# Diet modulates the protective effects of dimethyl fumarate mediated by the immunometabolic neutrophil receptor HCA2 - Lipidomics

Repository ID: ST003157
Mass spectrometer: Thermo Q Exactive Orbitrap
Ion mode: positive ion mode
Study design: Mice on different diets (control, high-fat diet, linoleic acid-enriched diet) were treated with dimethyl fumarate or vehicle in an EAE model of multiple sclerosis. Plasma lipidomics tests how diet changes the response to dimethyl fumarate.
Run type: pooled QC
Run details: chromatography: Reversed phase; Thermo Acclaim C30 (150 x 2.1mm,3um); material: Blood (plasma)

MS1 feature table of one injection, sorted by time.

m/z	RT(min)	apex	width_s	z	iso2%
840.9970	3.42	7.2e5	13	-	-
911.3147	3.42	5.7e5	10	-	-
884.5233	3.42	5.6e5	10	-	-
787.4559	3.42	4.4e5	16	-	-
727.7982	3.42	3.4e5	16	-	-
936.6032	3.45	9.3e6	16	2	-
804.4816	3.45	2.4e6	13	2	-
813.5305	3.45	2.0e6	16	2	-
817.9813	3.45	1.9e6	16	-	-
879.5692	3.45	1.7e6	16	1	-
840.4956	3.45	1.4e6	10	-	-
309.2762	3.45	1.2e6	25	-	-
607.3999	3.45	9.0e5	8	-	-
592.7249	3.45	7.4e5	11	-	-
950.1021	3.45	7.2e5	13	2	-
570.3486	3.50	4.8e6	13	1	-
480.3409	3.50	3.1e6	13	1	-
826.4950	3.50	2.2e6	16	2	-
782.4683	3.50	1.7e6	11	2	-
835.5439	3.50	1.7e6	16	2	-
862.0504	3.50	1.6e6	19	2	-
795.9680	3.50	1.5e6	19	2	-
884.0643	3.50	1.4e6	19	2	-
773.9556	3.50	1.3e6	16	2	-
760.4572	3.50	1.1e6	13	2	-
511.2754	3.50	9.2e5	11	-	-
906.0771	3.50	8.8e5	16	2	-
610.0620	3.50	6.4e5	14	-	-
765.4418	3.50	5.3e5	13	-	-
542.3179	3.50	4.3e5	30	-	-
730.4308	3.50	4.1e5	11	-	-
615.7380	3.55	8.1e6	19	3	-
601.0626	3.55	8.0e6	16	3	-
840.0382	3.55	2.7e6	14	1	-
751.9428	3.55	1.0e6	16	2	-
791.5178	3.55	9.6e5	19	2	-
769.5049	3.55	8.7e5	19	2	-
598.3827	3.55	6.7e5	13	-	-
747.4913	3.55	6.1e5	11	2	-
1327.7782	3.55	5.1e5	17	-	-
869.0511	3.55	4.6e5	22	-	-
586.3874	3.59	4.6e6	16	3	-
818.0253	3.59	3.0e6	17	2	-
571.7120	3.59	2.1e6	19	3	-
445.2656	3.59	9.6e5	11	-	-
1282.7467	3.59	6.2e5	17	1	-
1238.7220	3.59	5.7e5	20	1	-
725.4797	3.59	3.9e5	11	-	-
581.0465	3.59	3.1e5	14	-	-
729.9301	3.59	2.8e5	14	-	-
532.3335	3.64	5.1e6	14	1	-
796.0123	3.64	2.3e6	17	1	-
773.9996	3.64	2.0e6	17	2	-
473.2604	3.64	1.8e6	14	-	-
614.1771	3.64	1.7e6	19	1	-
751.9868	3.64	1.6e6	17	2	-
1125.5163	3.64	1.3e6	9	-	-
492.3409	3.64	1.2e6	11	1	-
557.0368	3.64	7.8e5	17	3	-
1194.6965	3.64	7.5e5	14	1	-
797.5155	3.64	5.8e5	14	-	-
1137.5158	3.64	4.0e5	20	-	-
1111.5029	3.64	3.8e5	11	-	-
1127.5222	3.64	2.9e5	11	-	-
708.4607	3.64	1.7e5	13	-	-
760.4999	3.69	6.4e6	14	2	-
676.2299	3.69	3.5e6	19	1	-
738.4874	3.69	3.2e6	16	2	-
716.4745	3.69	1.9e6	15	2	-
530.3549	3.69	1.3e6	15	1	-
657.1988	3.69	1.1e6	13	1	-
684.1600	3.69	7.0e5	16	1	-
632.1667	3.69	6.8e5	21	-	-
1106.6451	3.69	5.8e5	14	1	-
1231.3392	3.69	5.3e5	13	1	-
729.9746	3.69	4.9e5	14	2	-
698.2119	3.69	4.9e5	15	1	-
1247.3320	3.69	4.8e5	11	1	-
656.1653	3.69	4.4e5	17	-	-
1062.6192	3.69	3.6e5	16	-	-
1151.6731	3.69	3.3e5	14	-	-
1089.6222	3.69	3.1e5	16	-	-
411.1693	3.69	2.6e5	11	-	-
536.3678	3.74	4.2e6	14	1	-
694.4620	3.74	9.9e5	15	2	-
558.3496	3.74	8.1e5	17	-	-
672.4485	3.74	5.6e5	14	2	-
706.1416	3.74	5.4e5	13	-	-
471.2818	3.74	4.3e5	11	-	-
728.1250	3.74	4.0e5	24	-	-
631.1592	3.74	3.8e5	22	-	-
389.9702	3.74	3.8e5	28	-	-
900.9055	3.74	1.7e5	13	-	-
554.1726	3.78	4.6e6	11	1	33
371.0988	3.78	4.1e6	8	1	19
355.0675	3.78	2.0e6	11	1	-
447.2452	3.78	1.3e6	9	-	-
666.4305	3.78	2.8e5	11	-	-
478.4360	3.81	7.3e5	8	-	-
299.2560	3.81	5.6e5	8	-	-
537.1463	3.81	3.7e5	8	-	-
900.5725	3.81	3.2e5	9	-	-
338.3393	3.81	2.9e5	13	-	-
1139.5344	3.84	3.7e6	19	1	-
650.4354	3.84	3.5e6	10	1	8
428.3709	3.84	2.7e6	8	1	-
574.3835	3.84	2.4e6	11	1	-
1161.5157	3.84	1.6e6	21	1	28
913.3327	3.84	1.5e6	10	-	-
804.5990	3.84	6.3e5	8	-	-
596.3646	3.84	4.3e5	11	-	-
750.3117	3.84	3.3e5	8	-	-
856.2112	3.84	3.2e5	8	-	-
870.8854	3.84	1.9e5	8	3	-
672.4177	3.87	1.2e6	8	-	-
760.5737	3.87	1.0e6	8	-	-
562.3238	3.95	6.9e6	22	1	-
600.3989	3.95	1.5e6	8	-	-
1137.6970	3.97	8.7e6	13	1	21
1365.8873	3.97	4.9e6	7	-	-
1085.6817	3.97	4.9e6	13	1	-
808.0295	3.97	4.7e6	13	2	-
1103.7028	3.97	4.1e6	11	2	-
1059.2201	3.97	2.1e6	9	-	-
891.3504	3.97	1.6e6	21	-	-
1019.6991	3.97	1.6e6	13	-	-
1205.6846	3.97	1.5e6	17	-	-
1127.6675	3.97	1.4e6	15	-	-
842.0235	3.97	1.2e6	15	-	-
524.4930	3.97	1.2e6	11	-	-
1366.3896	4.03	4.0e6	9	-	-
1571.0873	4.03	2.8e6	9	1	-
341.3026	4.03	1.5e6	19	-	-
1073.7452	4.06	9.0e6	13	1	-
1095.7279	4.06	4.1e6	9	1	-
1005.6805	4.06	1.5e6	13	-	-
1067.6965	4.06	8.4e5	13	-	-
660.4367	4.06	7.8e5	13	-	-
482.3214	4.09	5.5e6	13	1	-
540.3272	4.09	1.7e6	15	-	-
1027.6643	4.09	1.5e6	6	-	-
806.0363	4.09	1.1e6	19	-	-
572.3651	4.13	5.5e6	15	1	-
614.3370	4.13	3.8e6	11	1	-
913.3321	4.13	8.8e5	8	-	-
513.2926	4.13	6.5e5	7	-	-
465.2320	4.13	5.7e5	8	-	-
616.3908	4.16	1.0e6	6	1	-
526.2856	4.16	7.1e5	6	-	-
604.3088	4.16	5.0e5	6	-	-
696.4565	4.16	4.5e5	6	-	-
518.3192	4.18	5.3e5	9	-	-
544.3353	4.18	4.6e5	13	1	-
542.3195	4.18	2.0e5	8	-	-
576.3996	4.21	8.1e5	11	1	-
386.3235	4.21	3.7e5	7	-	-
266.1712	4.21	2.4e5	7	-	-
459.2457	4.21	1.6e5	7	-	-
408.3063	4.23	6.7e5	7	1	-
362.3008	4.23	2.9e5	6	-	-
406.2905	4.23	2.2e5	7	-	-
346.0085	4.23	1.7e5	124	-	-
793.6235	4.23	1.6e5	5	-	-
628.1920	4.26	4.3e6	7	1	40
371.0993	4.26	3.7e5	7	1	18
355.0678	4.26	3.1e5	7	-	-
406.3276	4.26	3.0e5	32	-	-
424.2801	4.26	2.2e5	9	1	-
366.2177	4.26	1.9e5	7	-	-
585.2684	4.28	9.9e5	8	1	-
508.3748	4.28	6.0e5	10	1	-
607.2506	4.28	2.9e5	7	1	-
299.1373	4.28	2.4e5	8	-	-
629.2304	4.28	2.1e5	8	1	-
974.6587	4.30	1.9e5	10	2	-
732.4781	4.33	1.8e5	10	1	-
664.4527	4.33	1.7e5	13	-	-
560.3669	4.37	3.5e6	9	1	6
707.5051	4.37	1.5e5	7	1	-
510.3905	4.40	5.1e6	10	1	5
511.2934	4.40	1.3e6	9	1	-
489.3114	4.40	1.2e6	9	1	5
501.2936	4.40	7.4e5	9	1	-
532.3723	4.40	6.8e5	10	1	-
520.3744	4.40	3.5e5	11	1	-
602.4164	4.40	3.0e5	9	1	-
466.3278	4.40	2.3e5	9	1	-
473.2988	4.40	2.3e5	10	1	-
628.3543	4.40	2.0e5	11	1	-
576.3409	4.40	1.7e5	7	-	-
710.1961	4.43	7.3e5	9	1	40
793.6253	4.43	2.9e5	6	1	-
896.6118	4.43	2.8e5	6	1	-
564.4009	4.43	2.2e5	10	1	-
424.2807	4.43	2.1e5	9	-	-
362.3015	4.43	2.0e5	9	-	-
536.4061	4.45	2.9e5	10	1	-
876.6594	4.45	1.6e5	9	1	-
832.6338	4.47	2.6e5	7	1	-
584.4273	4.47	1.9e5	9	1	-
